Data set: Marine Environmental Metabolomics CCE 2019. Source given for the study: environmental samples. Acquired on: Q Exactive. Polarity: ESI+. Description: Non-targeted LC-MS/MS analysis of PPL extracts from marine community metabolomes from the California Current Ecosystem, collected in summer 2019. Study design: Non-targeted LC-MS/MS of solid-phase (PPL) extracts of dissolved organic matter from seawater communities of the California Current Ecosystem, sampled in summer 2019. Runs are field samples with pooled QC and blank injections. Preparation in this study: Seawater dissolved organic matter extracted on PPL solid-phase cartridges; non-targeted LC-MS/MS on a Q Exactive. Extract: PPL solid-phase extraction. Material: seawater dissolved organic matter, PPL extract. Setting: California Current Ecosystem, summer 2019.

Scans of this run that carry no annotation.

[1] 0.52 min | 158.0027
158.0025 ... 3;
125.0024 ... 95;
106.9921 ... 100;
97.0079 ... 55;
78.9975 ... 25

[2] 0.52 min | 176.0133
176.0134 ... 12;
166.0288 ... 2;
158.0028 ... 33;
148.0183 ... 4;
130.0079 ... 2;
125.0026 ... 100;
106.9922 ... 72;
97.0080 ... 33;
78.9976 ... 10

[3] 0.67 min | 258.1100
258.1099 ... 17;
184.0733 ... 7;
124.9999 ... 10;
104.1073 ... 100;
86.0970 ... 6

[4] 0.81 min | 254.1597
236.0917 ... 78;
201.0756 ... 100;
191.1062 ... 58;
186.1906 ... 46;
180.1019 ... 55;
173.0433 ... 46;
154.1223 ... 54;
151.1118 ... 43;
127.0388 ... 82;
109.0288 ... 70;
108.9658 ... 48;
97.0290 ... 87;
85.0291 ... 88;
81.0339 ... 45

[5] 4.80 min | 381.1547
381.1490 ... 72;
364.1400 ... 49;
363.1434 ... 100;
345.1334 ... 73;
335.1497 ... 52;
317.1388 ... 96;
299.1282 ... 75;
289.1436 ... 48;
271.1330 ... 71;
257.1173 ... 48;
253.1226 ... 42;
243.1378 ... 47;
229.1221 ... 46;
215.1068 ... 39

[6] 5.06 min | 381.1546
381.1495 ... 70;
363.1445 ... 85;
345.1330 ... 79;
335.1497 ... 55;
317.1385 ... 100;
299.1281 ... 71;
289.1433 ... 43;
271.1331 ... 67;
257.1172 ... 45;
243.1383 ... 45;
229.1223 ... 46;
215.1068 ... 41;
211.1116 ... 38;
145.1010 ... 38

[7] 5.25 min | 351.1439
351.1432 ... 100;
333.1711 ... 45;
333.1337 ... 70;
315.1594 ... 40;
315.1229 ... 41;
305.1385 ... 49;
287.1280 ... 73;
269.1176 ... 34;
259.1323 ... 45;
245.1168 ... 38;
241.1222 ... 43;
227.1065 ... 36;
199.1117 ... 34;
84.0813 ... 40

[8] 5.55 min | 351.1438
351.1429 ... 91;
333.1704 ... 58;
333.1337 ... 89;
315.2212 ... 44;
315.1595 ... 49;
315.1227 ... 50;
305.1387 ... 56;
287.1639 ... 43;
287.1280 ... 79;
259.1332 ... 51;
245.1170 ... 42;
241.1222 ... 47;
84.0814 ... 100;
81.0705 ... 60

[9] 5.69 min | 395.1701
395.1646 ... 57;
378.1595 ... 58;
377.1584 ... 97;
360.1508 ... 53;
359.1493 ... 75;
349.1650 ... 49;
331.1544 ... 100;
313.1436 ... 70;
285.1489 ... 61;
271.1333 ... 60;
215.1069 ... 46;
171.1169 ... 45;
107.0859 ... 47;
93.0705 ... 45

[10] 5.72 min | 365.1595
365.1596 ... 93;
347.1494 ... 100;
329.1387 ... 74;
319.1548 ... 67;
301.1440 ... 90;
283.1330 ... 53;
273.1493 ... 50;
259.1325 ... 46;
255.1380 ... 59;
241.1222 ... 48;
171.1168 ... 43;
135.0804 ... 43;
123.0807 ... 47;
93.0704 ... 50

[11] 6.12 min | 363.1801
363.1838 ... 100;
345.1711 ... 74;
345.1330 ... 42;
327.1599 ... 55;
317.1755 ... 39;
317.1388 ... 32;
303.1597 ... 36;
299.1649 ... 58;
299.1285 ... 38;
281.1543 ... 33;
271.1697 ... 33;
171.1168 ... 33;
107.0859 ... 32;
93.0704 ... 32

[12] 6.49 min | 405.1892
405.1919 ... 100;
387.1833 ... 14;
369.1717 ... 10;
359.1856 ... 8;
341.1770 ... 11;
323.1663 ... 7;
173.0967 ... 8;
145.1013 ... 8;
135.0806 ... 8;
131.0854 ... 8;
128.1072 ... 8;
119.0855 ... 8;
107.0860 ... 9;
99.0922 ... 8

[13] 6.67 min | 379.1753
379.1735 ... 100;
362.1649 ... 38;
361.1646 ... 84;
343.1539 ... 69;
333.1702 ... 40;
315.1595 ... 71;
297.1487 ... 56;
269.1536 ... 44;
255.1377 ... 35;
171.1167 ... 35;
159.1170 ... 36;
109.0653 ... 35;
107.0860 ... 35;
105.0704 ... 36

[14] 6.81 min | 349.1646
349.1662 ... 100;
331.1912 ... 81;
331.1543 ... 90;
313.1801 ... 48;
313.1434 ... 49;
303.1598 ... 68;
285.1492 ... 84;
257.1535 ... 56;
243.1378 ... 45;
157.1012 ... 44;
151.0755 ... 48;
133.1013 ... 45;
84.0814 ... 65;
81.0706 ... 61

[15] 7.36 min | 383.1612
365.1505 ... 96;
348.1890 ... 100;
337.1567 ... 61;
330.1786 ... 69;
301.1804 ... 55;
157.1011 ... 60;
149.0598 ... 72;
145.1012 ... 60;
135.1170 ... 55;
119.0857 ... 60;
109.1015 ... 91;
107.0858 ... 61;
93.0704 ... 66;
84.0814 ... 75

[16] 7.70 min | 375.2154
375.2158 ... 100;
357.2065 ... 21;
357.1689 ... 30;
220.0604 ... 25;
188.0343 ... 29;
157.1012 ... 23;
145.1012 ... 32;
143.0857 ... 20;
131.0857 ... 20;
119.0859 ... 22;
107.0861 ... 24;
105.0703 ... 21;
93.0704 ... 19;
86.0970 ... 37

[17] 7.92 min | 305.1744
305.1755 ... 100;
287.1645 ... 59;
259.1689 ... 33;
247.1326 ... 32;
246.1362 ... 46;
245.1533 ... 40;
159.1169 ... 26;
151.0754 ... 40;
145.1011 ... 24;
133.1012 ... 24;
119.0857 ... 24;
109.0651 ... 35;
107.0859 ... 31;
84.0814 ... 30

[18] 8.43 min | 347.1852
347.1844 ... 100;
329.1745 ... 61;
311.1635 ... 32;
301.1796 ... 34;
283.1689 ... 30;
161.0961 ... 28;
153.1274 ... 48;
145.1011 ... 28;
135.1170 ... 33;
133.1013 ... 28;
119.0859 ... 30;
107.0859 ... 43;
93.0704 ... 34;
81.0705 ... 29

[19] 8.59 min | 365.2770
365.2743 ... 100;
347.1853 ... 35;
329.1740 ... 37;
307.2720 ... 46;
301.1801 ... 26;
262.2140 ... 30;
163.1117 ... 34;
159.1166 ... 27;
157.1013 ... 27;
133.1013 ... 28;
126.0527 ... 35;
119.0858 ... 29;
107.0860 ... 29;
81.0705 ... 32

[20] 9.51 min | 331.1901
331.1901 ... 100;
313.1798 ... 30;
285.1849 ... 18;
187.1116 ... 16;
171.1169 ... 17;
157.1014 ... 15;
151.0753 ... 21;
149.0961 ... 15;
145.1013 ... 15;
119.0858 ... 18;
107.0859 ... 20;
105.0702 ... 16;
93.0704 ... 15;
81.0705 ... 17

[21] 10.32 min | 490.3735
490.3712 ... 88;
132.1020 ... 19;
104.1074 ... 100;
86.0970 ... 3

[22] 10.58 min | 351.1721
319.2264 ... 81;
255.1741 ... 60;
197.1326 ... 60;
171.1166 ... 79;
157.1010 ... 67;
145.1012 ... 59;
133.1012 ... 100;
121.1013 ... 79;
119.0857 ... 70;
109.1015 ... 52;
107.0859 ... 64;
105.0702 ... 50;
95.0860 ... 60;
81.0704 ... 55
